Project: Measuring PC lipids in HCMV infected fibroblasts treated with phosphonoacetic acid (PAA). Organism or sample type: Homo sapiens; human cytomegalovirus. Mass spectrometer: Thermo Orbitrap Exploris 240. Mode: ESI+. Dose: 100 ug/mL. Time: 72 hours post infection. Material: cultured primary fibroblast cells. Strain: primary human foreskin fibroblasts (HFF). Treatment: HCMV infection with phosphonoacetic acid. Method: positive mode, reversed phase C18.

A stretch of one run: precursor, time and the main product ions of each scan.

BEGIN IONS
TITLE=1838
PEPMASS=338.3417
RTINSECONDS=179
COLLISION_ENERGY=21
72.050 8
100.138 8
112.950 9
203.085 54
224.174 9
226.986 9
270.283 7
338.342 100
END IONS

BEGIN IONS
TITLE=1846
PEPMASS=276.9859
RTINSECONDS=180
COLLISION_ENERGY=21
51.914 22
221.117 25
225.867 20
235.169 29
262.970 28
276.986 100
END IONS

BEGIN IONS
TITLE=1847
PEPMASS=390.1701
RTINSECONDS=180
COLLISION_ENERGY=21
61.914 12
66.928 13
80.948 12
131.085 15
149.023 30
152.185 12
250.720 12
268.097 33
291.002 19
292.002 65
305.017 35
306.018 100
390.168 54
END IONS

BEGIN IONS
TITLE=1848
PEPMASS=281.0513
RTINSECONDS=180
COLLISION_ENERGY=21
194.217 19
236.904 21
281.052 100
END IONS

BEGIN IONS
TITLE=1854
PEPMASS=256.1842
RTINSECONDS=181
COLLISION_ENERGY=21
80.948 4
88.076 5
194.009 12
256.184 100
END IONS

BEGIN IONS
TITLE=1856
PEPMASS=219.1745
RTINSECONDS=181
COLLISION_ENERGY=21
49.984 4
50.904 4
95.066 4
98.861 6
135.156 4
168.133 5
219.174 100
END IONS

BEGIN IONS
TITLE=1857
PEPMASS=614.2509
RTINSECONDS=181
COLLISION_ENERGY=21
218.004 100
261.718 97
314.378 99
END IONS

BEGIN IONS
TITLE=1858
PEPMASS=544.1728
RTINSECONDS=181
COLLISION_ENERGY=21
80.948 92
92.935 100
129.980 90
310.760 87
533.835 99
END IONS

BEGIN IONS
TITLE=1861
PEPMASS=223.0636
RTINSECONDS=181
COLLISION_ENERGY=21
50.040 1
55.042 1
149.023 2
164.921 2
170.139 1
207.033 2
223.064 100
END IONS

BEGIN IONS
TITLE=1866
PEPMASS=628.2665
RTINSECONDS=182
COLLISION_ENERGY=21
132.056 81
260.901 75
281.343 77
379.948 85
396.858 83
441.968 81
442.147 83
585.453 100
602.556 76
END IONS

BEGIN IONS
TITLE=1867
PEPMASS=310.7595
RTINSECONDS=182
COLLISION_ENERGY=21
80.948 100
82.945 54
125.107 27
207.185 46
310.760 19
END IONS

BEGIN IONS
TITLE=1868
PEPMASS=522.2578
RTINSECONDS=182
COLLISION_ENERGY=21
65.033 74
79.937 71
80.948 100
90.886 72
END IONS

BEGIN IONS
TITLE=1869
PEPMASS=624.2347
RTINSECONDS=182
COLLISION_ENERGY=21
84.937 34
221.084 36
239.094 55
295.104 50
383.175 33
584.107 35
624.236 100
END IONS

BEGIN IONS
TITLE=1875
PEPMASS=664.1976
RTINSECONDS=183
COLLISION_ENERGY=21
124.045 88
137.907 95
378.670 97
385.455 100
415.156 91
495.200 83
END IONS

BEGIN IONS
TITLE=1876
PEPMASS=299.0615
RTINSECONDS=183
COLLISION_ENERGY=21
55.959 37
63.059 38
85.917 42
281.050 40
299.061 100
END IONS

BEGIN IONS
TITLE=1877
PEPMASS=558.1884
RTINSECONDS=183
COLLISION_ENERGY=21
79.970 86
212.256 100
347.879 86
485.429 89
553.843 86
END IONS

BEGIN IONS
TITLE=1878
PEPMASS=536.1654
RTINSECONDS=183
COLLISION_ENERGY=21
80.948 23
203.085 100
240.765 14
259.991 14
299.061 29
384.175 14
536.165 29
END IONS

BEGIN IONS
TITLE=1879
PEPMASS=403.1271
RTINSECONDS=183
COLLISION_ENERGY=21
58.959 15
203.086 88
253.142 15
262.970 25
276.986 100
304.263 16
403.128 31
END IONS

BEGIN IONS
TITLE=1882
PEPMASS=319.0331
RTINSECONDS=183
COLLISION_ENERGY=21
50.993 14
275.007 37
305.018 100
319.032 91
END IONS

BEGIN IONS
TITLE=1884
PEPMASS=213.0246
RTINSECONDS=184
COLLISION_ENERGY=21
60.006 6
68.951 6
183.014 16
199.009 7
201.025 100
203.085 43
END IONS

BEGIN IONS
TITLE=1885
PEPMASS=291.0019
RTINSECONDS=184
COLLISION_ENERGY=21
80.948 36
164.965 23
227.129 23
246.976 31
249.183 30
275.100 24
276.986 60
277.041 20
291.000 100
END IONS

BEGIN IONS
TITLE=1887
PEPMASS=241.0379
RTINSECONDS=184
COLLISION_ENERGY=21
64.096 14
102.128 79
124.917 16
175.864 15
186.061 15
203.085 100
233.866 16
241.038 22
END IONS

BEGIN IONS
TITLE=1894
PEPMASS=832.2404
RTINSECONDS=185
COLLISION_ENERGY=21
99.923 24
281.050 24
299.062 41
355.071 100
356.071 80
387.353 24
449.029 22
END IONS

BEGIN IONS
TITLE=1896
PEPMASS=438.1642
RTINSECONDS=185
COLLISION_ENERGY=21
52.126 96
59.519 96
60.527 88
73.286 90
130.135 100
135.734 97
425.731 95
END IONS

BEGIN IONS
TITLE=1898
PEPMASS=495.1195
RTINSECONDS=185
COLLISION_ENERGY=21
101.055 9
244.090 9
322.001 8
331.045 10
346.974 100
350.967 9
364.984 17
378.998 17
380.432 10
421.046 25
474.145 11
END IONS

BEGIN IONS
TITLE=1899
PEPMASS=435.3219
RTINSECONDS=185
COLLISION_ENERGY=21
59.991 66
70.955 65
209.945 72
213.782 77
239.999 68
283.145 65
318.944 100
414.783 73
END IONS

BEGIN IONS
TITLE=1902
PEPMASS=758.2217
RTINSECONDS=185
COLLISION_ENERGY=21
103.039 2
149.045 5
167.056 4
219.946 2
221.085 8
225.042 3
234.020 2
239.095 3
256.976 2
281.052 14
299.062 30
341.019 7
355.069 12
359.029 14
363.041 2
415.036 13
427.788 2
429.088 13
468.505 2
473.197 2
485.301 2
503.108 9
596.505 2
600.348 2
746.718 2
758.222 100
END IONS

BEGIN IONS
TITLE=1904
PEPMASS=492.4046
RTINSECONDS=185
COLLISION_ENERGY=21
56.991 10
64.032 10
81.116 12
102.128 100
184.073 48
203.085 56
END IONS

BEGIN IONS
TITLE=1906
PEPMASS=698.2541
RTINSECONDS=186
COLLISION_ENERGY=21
153.958 19
199.872 14
203.085 77
221.085 51
225.042 15
280.059 17
295.104 36
299.062 20
316.979 15
348.893 18
361.286 15
369.120 42
380.217 21
430.477 16
456.710 17
698.256 100
END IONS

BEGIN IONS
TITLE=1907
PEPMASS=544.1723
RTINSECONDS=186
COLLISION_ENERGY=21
74.964 20
80.948 28
203.085 100
206.054 19
265.214 18
307.928 16
389.049 20
389.389 18
420.722 18
483.300 18
END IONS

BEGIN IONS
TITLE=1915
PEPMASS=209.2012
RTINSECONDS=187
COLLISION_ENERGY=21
69.029 2
99.045 3
131.138 2
133.975 2
163.865 2
166.028 2
209.201 100
END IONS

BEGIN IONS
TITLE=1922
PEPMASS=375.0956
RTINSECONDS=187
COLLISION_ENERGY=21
203.085 44
276.987 40
291.002 100
309.012 7
375.095 49
END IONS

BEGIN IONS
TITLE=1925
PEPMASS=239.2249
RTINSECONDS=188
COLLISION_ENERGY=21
76.987 8
102.128 100
112.896 9
144.095 7
225.044 10
END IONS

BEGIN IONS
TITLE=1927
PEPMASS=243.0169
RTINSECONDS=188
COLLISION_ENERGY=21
94.899 79
139.039 73
140.976 100
212.754 84
232.257 86
234.049 78
END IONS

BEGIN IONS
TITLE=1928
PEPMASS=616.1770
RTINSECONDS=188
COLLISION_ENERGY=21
80.948 5
98.901 4
107.901 3
349.759 3
533.113 4
557.163 6
616.176 100
END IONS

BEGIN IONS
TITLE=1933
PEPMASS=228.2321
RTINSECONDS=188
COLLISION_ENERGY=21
50.059 6
60.089 6
67.083 5
96.033 6
125.154 5
143.958 6
228.232 100
END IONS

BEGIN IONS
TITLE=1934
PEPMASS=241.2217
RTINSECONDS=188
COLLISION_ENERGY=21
53.951 16
77.873 15
83.874 19
85.121 17
102.128 100
155.016 15
END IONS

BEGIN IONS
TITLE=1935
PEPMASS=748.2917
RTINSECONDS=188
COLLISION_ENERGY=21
96.114 89
120.073 85
138.067 86
152.172 82
183.151 100
407.119 96
428.735 79
569.575 90
END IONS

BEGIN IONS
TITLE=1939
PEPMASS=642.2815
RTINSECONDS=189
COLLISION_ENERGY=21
198.200 15
203.085 100
241.049 17
279.230 16
359.406 16
574.993 19
591.939 15
598.234 21
603.627 16
END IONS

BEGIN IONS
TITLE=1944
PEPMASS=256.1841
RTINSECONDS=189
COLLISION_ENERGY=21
194.009 13
256.184 100
END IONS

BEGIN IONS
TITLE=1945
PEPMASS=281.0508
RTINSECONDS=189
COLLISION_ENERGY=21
61.944 14
96.131 18
119.929 15
134.029 14
164.921 14
203.085 100
281.051 60
END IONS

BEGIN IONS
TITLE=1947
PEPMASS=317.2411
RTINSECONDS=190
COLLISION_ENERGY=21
64.718 16
67.516 16
77.795 15
78.711 13
90.814 15
94.747 15
95.169 16
108.946 15
151.205 16
181.691 15
203.085 100
297.653 15
END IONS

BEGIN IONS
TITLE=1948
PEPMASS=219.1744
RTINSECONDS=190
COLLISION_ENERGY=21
65.973 4
163.126 4
179.207 4
203.086 28
219.174 100
END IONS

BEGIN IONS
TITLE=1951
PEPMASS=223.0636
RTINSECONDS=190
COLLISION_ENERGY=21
57.070 1
79.050 1
149.023 3
203.086 6
207.033 4
209.011 1
223.064 100
END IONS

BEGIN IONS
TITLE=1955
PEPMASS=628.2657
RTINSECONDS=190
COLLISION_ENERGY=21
142.009 19
203.085 100
330.704 18
432.468 20
473.915 17
494.242 20
565.582 19
END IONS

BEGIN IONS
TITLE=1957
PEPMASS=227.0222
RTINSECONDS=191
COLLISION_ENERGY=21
102.128 87
116.886 35
215.040 100
227.022 45
END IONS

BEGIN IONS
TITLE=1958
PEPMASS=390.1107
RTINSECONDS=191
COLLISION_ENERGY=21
67.071 20
105.070 17
123.139 19
136.845 19
146.853 17
151.172 16
176.051 22
203.085 100
291.002 29
292.003 63
305.017 27
306.018 98
390.114 97
END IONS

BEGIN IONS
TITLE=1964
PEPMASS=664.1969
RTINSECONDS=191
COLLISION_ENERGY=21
133.086 100
335.119 48
453.666 38
478.750 42
END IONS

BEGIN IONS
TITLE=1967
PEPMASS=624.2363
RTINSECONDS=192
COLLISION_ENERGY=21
105.952 21
203.085 100
221.085 37
239.095 38
528.690 18
624.234 46
END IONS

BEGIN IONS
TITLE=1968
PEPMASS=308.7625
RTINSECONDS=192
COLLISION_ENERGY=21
80.948 100
82.945 20
117.088 16
147.132 14
153.095 17
200.173 15
308.762 50
END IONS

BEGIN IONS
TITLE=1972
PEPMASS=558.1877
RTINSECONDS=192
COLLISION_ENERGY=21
80.948 100
194.148 79
203.987 71
286.955 82
291.271 90
340.686 74
358.716 72
END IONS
